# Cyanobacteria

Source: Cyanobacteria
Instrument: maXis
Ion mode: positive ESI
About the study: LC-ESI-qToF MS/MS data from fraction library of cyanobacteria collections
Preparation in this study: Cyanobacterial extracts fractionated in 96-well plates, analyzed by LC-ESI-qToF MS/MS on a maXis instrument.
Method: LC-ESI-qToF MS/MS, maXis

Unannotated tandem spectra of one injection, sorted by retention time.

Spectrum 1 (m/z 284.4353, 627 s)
s [above 33% of base peak]: 170.1875; 222.9008; 229.2156; 242.1418; 259.9128; 264.1482; 268.3037; 272.0714; 282.0829; 282.2978

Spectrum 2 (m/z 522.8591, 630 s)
s [above 33% of base peak]: 173.0706; 252.8754; 270.3127; 275.8260; 320.8575; 388.8524; 454.5083; 461.6670; 520.5799; 521.0280

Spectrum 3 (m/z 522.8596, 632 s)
s [above 33% of base peak]: 320.8634; 388.8490; 520.5762; 521.3474
m [8-33%]: 158.9581; 184.8816; 263.1275; 281.9131; 456.8448; 480.5111

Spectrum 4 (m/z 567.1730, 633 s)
s [above 33% of base peak]: 226.9490; 362.9247; 430.9108
m [8-33%]: 158.9616; 294.9349; 363.9253; 364.9273; 431.9102; 532.3541
w [below 8%]: 456.3503

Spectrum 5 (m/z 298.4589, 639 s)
s [above 33% of base peak]: 184.8875; 215.2060; 227.9511; 233.2186; 248.2389; 253.8666; 255.0247; 275.2641; 280.2981; 296.1632

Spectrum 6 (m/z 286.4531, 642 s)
s [above 33% of base peak]: 284.2925
m [8-33%]: 162.1906; 182.0959; 211.8688; 214.8740; 217.0788; 228.8943; 234.9637; 243.8793; 247.1779

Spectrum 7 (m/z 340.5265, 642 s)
s [above 33% of base peak]: 95.0843; 121.1000; 198.2175; 294.3145; 303.3188; 307.1322; 321.2281; 322.2345; 323.1710; 338.3360

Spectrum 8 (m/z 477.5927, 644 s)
s [above 33% of base peak]: 228.2312; 229.2438; 242.2888; 256.3026; 319.2700; 339.0281; 441.3040; 473.8721; 475.3265; 475.7964

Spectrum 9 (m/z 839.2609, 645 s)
s [above 33% of base peak]: 226.9495; 362.9217; 634.8820
m [8-33%]: 158.9623; 430.9125; 466.5354; 498.8961; 566.8911; 702.8621; 837.5737

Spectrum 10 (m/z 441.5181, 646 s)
s [above 33% of base peak]: 371.1636; 438.5020; 439.5019
m [8-33%]: 226.9470; 249.1805; 315.1505; 362.3353; 372.1680; 439.2219; 439.3091

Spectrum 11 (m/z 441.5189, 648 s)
s [above 33% of base peak]: 226.9500; 315.1513; 438.5005; 439.5057
m [8-33%]: 158.9635; 184.8906; 238.9036; 371.1586; 372.1642; 439.2456

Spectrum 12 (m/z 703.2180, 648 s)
s [above 33% of base peak]: 226.9496; 362.9213; 430.9109; 498.9012
m [8-33%]: 158.9648; 431.9149; 432.9194; 566.8877; 669.4480; 701.4050
